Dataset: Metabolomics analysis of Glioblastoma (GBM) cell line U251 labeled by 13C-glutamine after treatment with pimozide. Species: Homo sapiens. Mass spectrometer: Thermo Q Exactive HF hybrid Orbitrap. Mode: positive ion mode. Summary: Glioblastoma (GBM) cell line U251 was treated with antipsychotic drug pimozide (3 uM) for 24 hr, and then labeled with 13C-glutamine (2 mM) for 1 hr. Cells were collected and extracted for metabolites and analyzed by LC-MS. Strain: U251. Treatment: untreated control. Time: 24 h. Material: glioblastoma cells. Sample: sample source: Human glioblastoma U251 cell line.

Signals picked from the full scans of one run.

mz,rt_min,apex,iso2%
84.055,1.46,4.0e5,-
84.055,1.49,3.7e5,-
126.066,1.52,9.5e5,-
149.082,1.52,5.9e5,-
95.060,1.52,2.0e5,-
161.082,1.52,1.0e6,-
68.049,1.52,9.9e5,-
107.060,1.52,8.0e5,-
140.058,1.52,2.3e5,-
124.087,1.52,2.1e5,-
93.044,1.52,1.9e5,-
67.029,1.52,1.8e5,-
92.900,1.53,8.7e5,-
238.004,1.53,1.2e6,-
170.961,1.53,1.1e6,-
130.521,1.53,1.1e6,-
149.988,1.53,9.6e5,-
183.969,1.53,9.2e5,-
138.980,1.53,9.0e5,-
99.948,1.53,8.6e5,-
184.985,1.53,8.5e5,-
200.996,1.53,8.0e5,-
186.979,1.53,7.5e5,-
132.929,1.53,7.5e5,-
231.993,1.53,7.4e5,-
170.984,1.53,7.4e5,-
228.977,1.53,7.2e5,-
102.115,1.53,6.9e5,-
110.522,1.53,6.9e5,-
96.961,1.53,6.8e5,-
78.999,1.53,6.5e5,-
110.953,1.53,6.4e5,-
139.963,1.53,6.4e5,-
140.961,1.53,6.2e5,-
176.953,1.53,6.1e5,-
144.982,1.53,6.0e5,-
90.947,1.53,5.3e5,-
168.983,1.53,5.3e5,-
119.957,1.53,5.1e5,-
129.979,1.53,5.0e5,-
85.945,1.53,4.5e5,-
128.950,1.53,4.5e5,-
139.988,1.53,4.2e5,-
158.961,1.53,3.4e5,-
175.985,1.53,3.3e5,-
192.962,1.53,3.1e5,-
124.039,1.53,3.0e5,-
108.914,1.53,2.0e5,-
96.009,1.53,1.2e6,-
109.101,1.53,1.1e6,-
109.515,1.53,1.1e6,-
151.937,1.53,9.8e5,-
167.998,1.53,7.9e5,-
306.074,1.53,6.7e5,-
712.358,1.53,6.6e5,-
89.023,1.53,5.9e5,-
289.965,1.53,5.7e5,-
120.102,1.53,4.7e5,-
348.069,1.53,4.0e5,-
211.940,1.53,4.0e5,-
301.474,1.53,3.9e5,-
73.045,1.53,3.9e5,-
190.967,1.53,3.5e5,-
203.052,1.53,3.4e5,-
97.028,1.53,3.3e5,-
709.931,1.53,3.3e5,-
167.104,1.53,2.6e5,-
712.501,1.53,2.0e5,-
277.103,1.53,1.7e5,-
64.016,1.53,1.0e6,-
213.146,1.53,1.0e6,-
88.058,1.53,8.7e5,-
151.070,1.53,8.0e5,-
178.071,1.53,7.6e5,-
144.065,1.53,7.6e5,-
175.119,1.53,7.3e5,-
194.966,1.53,7.1e5,-
144.047,1.53,6.4e5,-
310.112,1.53,5.0e5,-
182.002,1.53,4.7e5,-
198.980,1.53,4.1e5,-
163.171,1.53,3.8e5,-
89.400,1.53,3.3e5,-
334.995,1.53,3.3e5,-
223.063,1.53,3.2e5,-
83.536,1.53,2.9e5,-
360.990,1.53,2.8e5,-
74.078,1.53,2.7e5,-
148.004,1.53,1.9e5,-
70.065,1.54,1.2e6,-
133.561,1.54,7.0e5,-
133.074,1.54,6.4e5,-
76.039,1.54,6.4e5,-
147.076,1.54,6.4e5,-
192.097,1.54,5.6e5,-
148.112,1.54,4.7e5,-
131.081,1.54,4.6e5,-
102.127,1.54,4.4e5,-
251.185,1.54,3.5e5,-
204.988,1.54,3.4e5,-
